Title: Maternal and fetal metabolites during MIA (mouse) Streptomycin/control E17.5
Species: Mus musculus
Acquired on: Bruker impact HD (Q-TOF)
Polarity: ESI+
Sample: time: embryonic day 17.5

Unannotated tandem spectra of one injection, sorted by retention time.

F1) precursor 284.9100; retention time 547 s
m/z	I(rel)
144.1429	0.295
228.8901	0.432
233.9066	0.288
244.8770	0.295
246.9084	0.265
256.8909	0.303
261.8946	1.000
262.9022	0.303
279.9090	0.727
281.8949	0.394

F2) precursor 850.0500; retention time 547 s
m/z	I(rel)
107.9593	0.091
184.0744	0.140
279.1933	0.074
391.9282	0.074
563.9731	0.121
698.7401	0.077
788.0711	0.071
807.9945	1.000
809.0013	0.434
850.0482	0.357

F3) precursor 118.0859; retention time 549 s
m/z	I(rel)
76.9323	0.129
118.0861	1.000

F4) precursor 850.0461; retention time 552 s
m/z	I(rel)
198.0761	0.101
248.9213	0.101
487.3488	0.110
599.1093	0.083
655.9689	0.083
805.5316	0.104
807.8706	0.086
807.9419	0.190
808.0065	1.000
809.0020	0.353

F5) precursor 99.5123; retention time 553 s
m/z	I(rel)
74.9364	0.121
88.0050	0.455
92.9479	0.167
97.0083	1.000
98.0081	0.545

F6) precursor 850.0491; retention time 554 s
m/z	I(rel)
175.9835	0.117
268.0001	0.117
299.9327	0.124
675.9822	0.385
696.3808	0.157
807.9032	0.110
808.0017	1.000
808.7973	0.114
808.9981	0.207
850.0416	0.428

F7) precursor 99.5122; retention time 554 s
m/z	I(rel)
78.9993	0.109
88.0043	0.097
97.0094	1.000
98.0067	0.101

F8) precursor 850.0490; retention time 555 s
m/z	I(rel)
185.9516	0.083
245.9454	0.083
305.9663	0.086
645.3731	0.069
675.9886	0.136
695.0400	0.069
807.9940	1.000
809.0073	0.144
847.5901	0.098
850.0567	0.315

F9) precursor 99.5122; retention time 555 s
m/z	I(rel)
81.0434	0.157
88.0059	0.416
97.0099	1.000
98.0076	0.169

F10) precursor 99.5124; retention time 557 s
m/z	I(rel)
88.0100	0.098
92.9475	0.077
97.0087	1.000
98.0069	0.134

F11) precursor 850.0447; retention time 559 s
m/z	I(rel)
310.8603	0.083
319.9321	0.073
543.9585	0.083
563.9048	0.062
645.5865	0.073
655.9453	0.064
807.9955	1.000
808.9708	0.062
835.2092	0.073
850.0438	0.388

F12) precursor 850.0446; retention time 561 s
m/z	I(rel)
191.9021	0.087
305.9740	0.063
369.2110	0.068
391.9221	0.070
675.9725	0.174
790.0459	0.063
807.9991	1.000
809.0059	0.172
848.4644	0.075
850.0490	0.281

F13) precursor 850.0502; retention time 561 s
m/z	I(rel)
190.8971	0.087
403.4406	0.071
431.9499	0.156
658.5743	0.078
693.9902	0.087
807.9185	0.110
808.0020	1.000
809.0066	0.089
832.1034	0.080
850.0522	0.328

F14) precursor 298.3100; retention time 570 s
m/z	I(rel)
85.1008	0.086
115.9625	0.081
151.0699	0.088
158.9666	0.091
230.8915	0.081
233.8959	0.245
255.9745	0.091
256.9105	0.083
293.0722	0.091
298.3077	1.000

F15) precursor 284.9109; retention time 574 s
m/z	I(rel)
89.0562	0.179
212.8783	0.179
220.8613	0.173
238.8793	0.212
240.8692	0.184
251.9075	0.413
261.8978	0.748
263.8898	0.246
279.9057	1.000
281.9004	0.447

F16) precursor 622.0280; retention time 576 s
m/z	I(rel)
87.0409	0.095
184.0695	0.092
246.9231	0.104
288.9162	0.090
558.0176	0.104
559.0328	0.095
619.3636	0.194
619.4073	0.157
620.3745	0.097
622.0289	1.000

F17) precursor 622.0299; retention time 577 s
m/z	I(rel)
188.9148	0.101
267.9471	0.101
289.9444	0.132
290.9305	0.123
478.0052	0.101
558.0186	0.167
573.3613	0.107
618.4041	0.110
619.3572	0.371
622.0212	1.000

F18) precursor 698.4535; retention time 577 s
m/z	I(rel)
80.9463	0.040
87.0415	0.119
184.0715	0.091
258.1595	0.061
262.2618	0.045
653.4647	0.042
675.4496	0.042
695.9719	0.191
696.4757	0.237
698.4490	1.000

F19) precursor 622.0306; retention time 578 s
m/z	I(rel)
131.0417	0.126
212.9127	0.130
259.8802	0.134
267.9877	0.126
284.8215	0.295
554.3846	0.224
618.3958	0.232
619.3755	0.197
619.4230	0.232
622.0346	1.000

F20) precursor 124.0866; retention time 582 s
m/z	I(rel)
83.0647	0.063
102.9560	0.031
115.9644	0.117
116.9689	0.079
124.0849	1.000

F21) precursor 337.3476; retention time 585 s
m/z	I(rel)
80.9435	0.083
162.9075	0.080
179.1854	0.111
185.0304	0.083
208.9120	0.076
276.8926	0.128
298.3042	0.086
308.8966	0.083
335.1899	0.083
337.3497	1.000

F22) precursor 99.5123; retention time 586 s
m/z	I(rel)
88.0034	0.156
89.5015	0.130
97.0106	1.000
99.5123	0.812

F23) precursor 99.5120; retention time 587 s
m/z	I(rel)
78.9990	0.132
84.9452	0.100
88.0052	0.132
97.0109	1.000
97.0646	0.150
98.0081	0.118

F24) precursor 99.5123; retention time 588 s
m/z	I(rel)
74.9377	0.119
88.0072	0.194
92.9456	0.119
96.9948	0.206
97.0097	1.000
98.0031	0.213

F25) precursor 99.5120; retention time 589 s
m/z	I(rel)
88.0052	0.333
97.0091	1.000
98.0063	0.204

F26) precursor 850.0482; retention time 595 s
m/z	I(rel)
184.0724	0.081
245.9351	0.148
284.8197	0.158
462.7802	0.076
476.9833	0.112
606.5096	0.086
675.9791	0.140
807.9978	1.000
809.0158	0.211
850.0449	0.412

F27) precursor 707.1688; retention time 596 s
m/z	I(rel)
87.0436	0.250
117.0897	0.161
175.1323	0.086
184.0760	0.165
233.1755	0.086
299.0735	0.114
302.0609	0.089
359.0316	0.079
429.0770	0.079
707.1667	1.000

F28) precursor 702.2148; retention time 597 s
m/z	I(rel)
184.0731	0.686
223.0664	0.814
225.0430	0.430
285.0084	0.430
299.0610	0.762
355.0687	1.000
359.0302	0.518
371.1016	0.734
429.0845	0.448
698.9578	0.490

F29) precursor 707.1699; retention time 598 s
m/z	I(rel)
87.0426	0.163
117.0925	0.050
184.0736	0.089
223.0593	0.051
299.0601	0.043
357.0752	0.048
371.0994	0.060
373.0971	0.069
447.1216	0.073
707.1696	1.000

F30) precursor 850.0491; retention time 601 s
m/z	I(rel)
87.0428	0.145
243.9305	0.104
245.9341	0.125
320.9137	0.135
675.9730	0.131
798.6547	0.104
807.9962	1.000
808.9290	0.107
808.9983	0.159
850.0400	0.505

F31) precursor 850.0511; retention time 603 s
m/z	I(rel)
233.9772	0.088
236.9583	0.096
245.9348	0.090
441.2865	0.107
807.8226	0.104
807.9188	0.113
808.0007	1.000
808.9824	0.107
814.5177	0.099
850.0458	0.551

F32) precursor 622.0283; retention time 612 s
m/z	I(rel)
82.9487	0.096
96.9246	0.089
233.1746	0.092
254.9309	0.096
510.7979	0.109
558.0221	0.133
573.3677	0.126
619.3674	0.433
620.3809	0.136
622.0308	1.000

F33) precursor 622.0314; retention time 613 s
m/z	I(rel)
90.9760	0.095
163.0208	0.110
189.1263	0.089
204.1590	0.092
265.0079	0.152
319.9563	0.104
430.8474	0.125
619.3799	0.188
620.3734	0.143
622.0290	1.000

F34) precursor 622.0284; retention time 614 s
m/z	I(rel)
133.9806	0.087
168.0771	0.118
185.9582	0.084
232.9272	0.108
233.1828	0.127
247.9359	0.093
254.9335	0.093
619.2921	0.099
619.3704	0.279
622.0267	1.000

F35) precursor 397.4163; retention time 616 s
m/z	I(rel)
101.0590	0.117
158.1885	0.088
186.2222	0.341
253.9406	0.114
278.8300	0.097
351.8358	0.195
353.8096	0.133
353.8557	0.114
367.1972	0.081
397.4147	1.000

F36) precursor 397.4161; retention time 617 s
m/z	I(rel)
85.0981	0.085
117.0731	0.116
132.9775	0.085
140.1424	0.109
180.9183	0.112
186.2214	0.116
239.9797	0.101
312.0916	0.089
331.8341	0.089
397.4150	1.000

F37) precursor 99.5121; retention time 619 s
m/z	I(rel)
88.0033	0.522
89.0005	0.297
97.0099	1.000
98.0042	0.207

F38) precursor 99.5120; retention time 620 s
m/z	I(rel)
83.0840	0.279
88.0023	0.395
89.0010	0.267
92.9460	0.174
97.0082	1.000

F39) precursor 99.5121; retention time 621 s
m/z	I(rel)
78.9987	0.208
87.9954	0.146
89.0024	0.292
97.0089	1.000

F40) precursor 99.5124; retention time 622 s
m/z	I(rel)
88.0026	0.424
92.9504	0.216
97.0139	1.000
98.0068	0.312

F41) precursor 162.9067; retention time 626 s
m/z	I(rel)
115.9619	0.127
116.9689	0.113
117.9805	0.108
124.0870	0.074
138.9595	0.118
162.9080	1.000

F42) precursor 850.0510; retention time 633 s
m/z	I(rel)
140.0705	0.116
253.9756	0.110
611.4154	0.110
611.9176	0.123
675.9740	0.126
808.0002	1.000
809.0073	0.345
809.9838	0.139
846.6305	0.119
850.0446	0.232

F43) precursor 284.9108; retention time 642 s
m/z	I(rel)
154.1215	0.147
228.9061	0.147
233.8988	0.159
235.9044	0.159
261.8947	0.819
263.8892	0.246
277.9099	0.159
279.9057	1.000
280.9020	0.177
281.9039	0.224

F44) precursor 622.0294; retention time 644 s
m/z	I(rel)
244.9362	0.095
246.9140	0.098
255.9699	0.141
284.8164	0.126
288.9955	0.102
391.9671	0.114
538.8014	0.095
619.3557	0.443
620.3819	0.338
622.0280	1.000

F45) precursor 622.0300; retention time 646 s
m/z	I(rel)
146.9077	0.115
252.8853	0.086
267.9379	0.086
291.9300	0.088
331.9570	0.088
391.9880	0.088
415.9681	0.105
619.3711	0.482
620.3746	0.227
622.0312	1.000

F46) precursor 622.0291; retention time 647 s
m/z	I(rel)
99.0772	0.082
185.0775	0.114
354.0213	0.082
438.1277	0.087
477.9827	0.101
483.2120	0.082
540.0017	0.112
619.3661	0.256
620.3597	0.139
622.0327	1.000

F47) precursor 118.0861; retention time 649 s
m/z	I(rel)
76.9312	0.046
85.0392	0.062
94.9459	0.066
104.9331	0.046
112.9540	0.042
118.0850	1.000

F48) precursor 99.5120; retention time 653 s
m/z	I(rel)
88.0050	1.000
89.0054	0.699
97.0097	0.783
98.0050	0.301

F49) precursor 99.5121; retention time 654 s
m/z	I(rel)
87.9947	0.164
96.0094	0.134
97.0094	1.000

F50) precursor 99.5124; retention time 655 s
m/z	I(rel)
78.9974	0.199
88.0056	0.398
97.0090	1.000
98.0022	0.211

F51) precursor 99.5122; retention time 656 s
m/z	I(rel)
74.9364	0.170
87.9858	0.153
88.0063	0.227
89.0015	0.290
97.0092	1.000

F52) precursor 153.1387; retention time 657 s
m/z	I(rel)
125.1064	0.122
135.9281	0.089
153.1373	1.000

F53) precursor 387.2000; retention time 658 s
m/z	I(rel)
80.9449	0.153
107.9638	0.105
117.9604	0.101
184.8806	0.109
283.1318	0.141
321.9890	0.129
381.8525	0.141
385.2566	0.448
385.2988	0.097
387.1980	1.000

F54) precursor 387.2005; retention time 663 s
m/z	I(rel)
82.9435	0.099
189.0723	0.131
301.9088	0.122
307.0573	0.106
341.1916	0.154
352.8287	0.099
363.8265	0.103
385.2503	0.321
385.3033	0.151
387.2005	1.000

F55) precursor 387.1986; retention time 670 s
m/z	I(rel)
80.9468	0.302
82.9421	0.148
238.8990	0.139
297.3496	0.139
340.7714	0.144
343.7723	0.187
381.7896	0.177
384.9302	0.167
385.2581	0.780
387.2004	1.000

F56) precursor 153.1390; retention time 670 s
m/z	I(rel)
111.0209	0.104
135.9280	0.048
135.9762	0.100
153.1371	1.000

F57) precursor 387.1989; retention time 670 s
m/z	I(rel)
102.9498	0.090
184.8698	0.102
217.8686	0.075
266.8471	0.075
284.8136	0.078
341.1936	0.180
385.2477	0.478
385.2845	0.129
385.3601	0.105
387.2011	1.000

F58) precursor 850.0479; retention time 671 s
m/z	I(rel)
339.9312	0.134
557.0474	0.098
675.9797	0.325
805.5740	0.098
807.5984	0.131
807.9991	1.000
808.9943	0.180
846.0722	0.180
846.5856	0.153
850.0541	0.913

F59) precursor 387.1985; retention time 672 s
m/z	I(rel)
96.9227	0.067
116.9747	0.091
182.8977	0.084
246.1620	0.106
341.1922	0.135
342.7780	0.101
343.7884	0.115
381.8203	0.111
385.2627	0.209
387.2027	1.000

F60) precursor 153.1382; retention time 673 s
m/z	I(rel)
95.0606	0.100
110.0466	0.080
123.0785	0.088
125.1079	0.096
130.9932	0.072
135.9270	0.080
153.1374	1.000

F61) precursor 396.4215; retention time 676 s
m/z	I(rel)
85.0982	0.035
111.9330	0.031
115.9595	0.042
162.9079	0.037
172.1683	0.038
184.8909	0.051
214.2528	0.042
242.8432	0.052
299.2384	0.031
396.4224	1.000

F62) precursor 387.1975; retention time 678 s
m/z	I(rel)
184.8866	0.110
206.9156	0.110
218.8468	0.089
226.9474	0.086
241.0975	0.079
312.0476	0.096
341.1925	0.227
385.2564	0.460
385.2905	0.172
387.1995	1.000

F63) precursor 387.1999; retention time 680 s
m/z	I(rel)
82.9461	0.142
96.9206	0.121
139.0781	0.103
140.0694	0.092
186.9811	0.092
272.8143	0.099
319.1312	0.113
341.1980	0.216
385.2594	0.646
387.1983	1.000

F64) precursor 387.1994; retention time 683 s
m/z	I(rel)
80.9459	0.132
82.9433	0.226
132.9881	0.113
157.0169	0.109
173.0094	0.109
220.8636	0.132
234.8979	0.109
341.1908	0.302
385.2543	0.368
387.2032	1.000

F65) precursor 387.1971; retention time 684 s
m/z	I(rel)
122.1075	0.116
137.1264	0.105
207.8597	0.105
218.9378	0.123
220.8426	0.116
339.3422	0.197
341.1924	0.154
357.8195	0.112
385.2644	0.495
387.1978	1.000

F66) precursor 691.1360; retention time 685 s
m/z	I(rel)
87.0416	0.177
190.9000	0.204
225.0461	0.311
227.0400	0.177
355.0732	0.258
357.0706	0.174
644.4369	0.189
688.1877	0.153
689.4480	0.311
691.1332	1.000

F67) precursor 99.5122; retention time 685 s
m/z	I(rel)
88.0058	1.000
97.0148	0.596
98.0054	0.673

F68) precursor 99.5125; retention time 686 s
m/z	I(rel)
88.0039	0.198
97.0095	1.000
97.9912	0.103

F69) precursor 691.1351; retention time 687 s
m/z	I(rel)
184.8915	0.111
223.0626	0.231
227.0369	0.126
286.0090	0.111
301.0590	0.136
355.0696	0.130
356.0720	0.165
371.1000	0.192
689.4454	0.177
691.1345	1.000

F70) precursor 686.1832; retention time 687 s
m/z	I(rel)
223.0624	0.500
225.0403	0.750
281.0521	0.586
285.0071	0.350
297.0744	0.350
299.0578	0.813
355.0694	0.623
356.0691	0.532
371.1045	1.000
686.1791	0.396

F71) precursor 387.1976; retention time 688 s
m/z	I(rel)
80.9474	0.177
82.9470	0.244
162.9095	0.217
184.8901	0.258
198.8694	0.145
341.1613	0.118
341.1900	0.204
342.7757	0.244
385.2576	0.751
387.1989	1.000

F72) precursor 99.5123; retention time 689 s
m/z	I(rel)
88.0066	0.286
88.9991	0.308
97.0086	1.000

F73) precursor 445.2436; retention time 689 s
m/z	I(rel)
162.9030	0.083
226.9521	0.111
242.8450	0.159
296.1287	0.075
392.7475	0.087
399.2282	0.127
399.3806	0.123
443.2938	0.087
443.3275	0.310
445.2415	1.000

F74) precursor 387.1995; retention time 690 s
m/z	I(rel)
80.9472	0.175
107.9681	0.124
109.0957	0.106
187.0033	0.146
245.0870	0.102
287.0061	0.095
341.1926	0.139
342.2050	0.117
385.2666	0.153
387.2010	1.000

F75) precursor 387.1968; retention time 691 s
m/z	I(rel)
80.9470	0.328
230.9073	0.125
269.1343	0.098
342.7410	0.121
347.8237	0.098
350.1287	0.094
367.2182	0.091
385.1912	0.132
385.2574	0.913
387.1952	1.000

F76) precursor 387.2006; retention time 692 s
m/z	I(rel)
80.9495	0.049
125.0930	0.049
184.8851	0.063
196.8589	0.055
209.1275	0.049
342.7689	0.116
361.8212	0.053
367.9464	0.065
385.2548	0.324
387.1986	1.000

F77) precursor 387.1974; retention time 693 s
m/z	I(rel)
80.9458	0.156
180.8639	0.173
222.8573	0.095
247.1392	0.092
284.8244	0.092
336.1300	0.109
341.1971	0.129
385.1876	0.133
385.2707	0.561
387.2016	1.000

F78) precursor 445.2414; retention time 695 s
m/z	I(rel)
184.8859	0.116
191.0635	0.116
285.8144	0.108
316.9958	0.120
329.8367	0.124
383.7710	0.120
399.2385	0.127
435.2862	0.108
443.2927	0.135
445.2388	1.000

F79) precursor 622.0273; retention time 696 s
m/z	I(rel)
115.0773	0.140
137.1050	0.107
284.8232	0.217
496.2585	0.122
541.0009	0.136
573.3673	0.160
574.3652	0.110
619.3665	0.801
620.3663	0.288
622.0308	1.000

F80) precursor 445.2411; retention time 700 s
m/z	I(rel)
80.9470	0.151
116.9917	0.094
137.0864	0.091
196.9753	0.117
381.2920	0.094
399.2332	0.171
442.0366	0.101
443.2891	0.181
443.3399	0.252
445.2443	1.000

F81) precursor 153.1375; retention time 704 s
m/z	I(rel)
110.0693	0.051
133.9265	0.048
135.9261	0.078
153.1384	1.000

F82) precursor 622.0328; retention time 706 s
m/z	I(rel)
244.1682	0.119
284.8275	0.113
349.9579	0.113
573.3580	0.125
574.3654	0.107
619.3118	0.104
619.3635	1.000
619.4376	0.262
620.3654	0.598
622.0303	0.875

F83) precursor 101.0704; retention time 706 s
m/z	I(rel)
89.0039	0.060
98.0050	0.089
99.0065	0.069
101.0695	1.000

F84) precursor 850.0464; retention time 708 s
m/z	I(rel)
117.0892	0.080
233.1762	0.068
355.0697	0.151
371.1038	0.069
543.9519	0.075
788.8734	0.069
808.0054	1.000
809.0170	0.092
846.5640	0.132
847.0989	0.102

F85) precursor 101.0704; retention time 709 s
m/z	I(rel)
98.0033	0.208
98.9973	0.114
101.0692	1.000

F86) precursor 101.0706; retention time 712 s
m/z	I(rel)
79.9935	0.084
97.0101	0.079
98.0066	0.197
101.0691	1.000

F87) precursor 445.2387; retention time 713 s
m/z	I(rel)
184.9930	0.086
206.8694	0.089
275.8796	0.065
279.0828	0.098
341.1859	0.093
349.1353	0.077
442.9643	0.077
443.2962	0.196
443.3339	0.225
445.2401	1.000

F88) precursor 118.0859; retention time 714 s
m/z	I(rel)
116.9669	0.138
117.9581	0.225
118.0856	1.000
118.1313	0.054

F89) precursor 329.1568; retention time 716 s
m/z	I(rel)
80.9464	0.193
121.1027	0.110
210.8720	0.102
263.8856	0.197
267.8883	0.197
284.8277	0.106
285.9187	0.106
288.8273	0.130
327.3834	0.102
329.1574	1.000

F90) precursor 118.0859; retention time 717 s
m/z	I(rel)
106.0126	0.043
118.0858	1.000

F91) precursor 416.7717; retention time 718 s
m/z	I(rel)
80.9472	1.000
153.0110	0.097
188.0737	0.158
208.9099	0.115
218.8846	0.155
248.8563	0.212
262.0815	0.104
321.0790	0.108
369.8048	0.101
415.2361	0.291

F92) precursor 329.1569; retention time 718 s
m/z	I(rel)
80.9460	0.161
162.8837	0.099
162.9092	0.131
197.0518	0.117
203.8951	0.117
235.8949	0.193
263.8917	0.245
264.8810	0.150
281.9125	0.208
329.1580	1.000

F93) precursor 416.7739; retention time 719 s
m/z	I(rel)
80.9472	1.000
182.8933	0.113
184.8884	0.151
190.9002	0.208
198.8567	0.108
208.9108	0.113
248.9807	0.104
290.9416	0.134
337.7678	0.125
415.2252	0.165

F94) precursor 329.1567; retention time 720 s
m/z	I(rel)
90.9812	0.129
116.9704	0.115
135.0031	0.101
164.9471	0.077
204.8913	0.077
263.8895	0.162
280.8450	0.092
284.8188	0.153
287.9175	0.080
329.1575	1.000

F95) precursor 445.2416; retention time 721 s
m/z	I(rel)
86.0946	0.046
107.9664	0.158
338.1876	0.046
341.1913	0.043
342.7507	0.049
399.2430	0.079
400.2461	0.043
423.7881	0.053
443.3040	0.147
445.2375	1.000

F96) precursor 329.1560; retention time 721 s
m/z	I(rel)
97.1023	0.112
180.9188	0.120
217.8811	0.116
222.8624	0.155
240.8753	0.131
241.8572	0.127
263.8957	0.235
279.1994	0.155
305.6764	0.319
329.1565	1.000

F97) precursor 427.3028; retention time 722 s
m/z	I(rel)
117.9621	0.068
180.9187	0.089
258.8262	0.064
302.8291	0.073
341.1810	0.073
361.8193	0.077
390.7185	0.077
404.2048	0.098
425.2875	0.127
427.3023	1.000

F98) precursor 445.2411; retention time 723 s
m/z	I(rel)
107.9602	0.109
121.9518	0.088
280.8155	0.116
375.2144	0.085
378.0099	0.090
389.7037	0.085
399.2307	0.178
443.2784	0.088
443.3298	0.181
445.2367	1.000

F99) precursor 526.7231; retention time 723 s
m/z	I(rel)
80.9477	0.318
190.9021	1.000
195.0182	0.116
208.9068	0.273
240.2733	0.194
325.2423	0.116
506.5600	0.161
507.5348	0.116
524.3300	0.339
524.8278	0.194

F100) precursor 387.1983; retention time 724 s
m/z	I(rel)
80.9430	0.098
118.0904	0.080
190.9054	0.095
206.1927	0.090
216.9184	0.126
230.9945	0.073
341.1938	0.138
385.2553	0.417
385.2918	0.208
387.2036	1.000
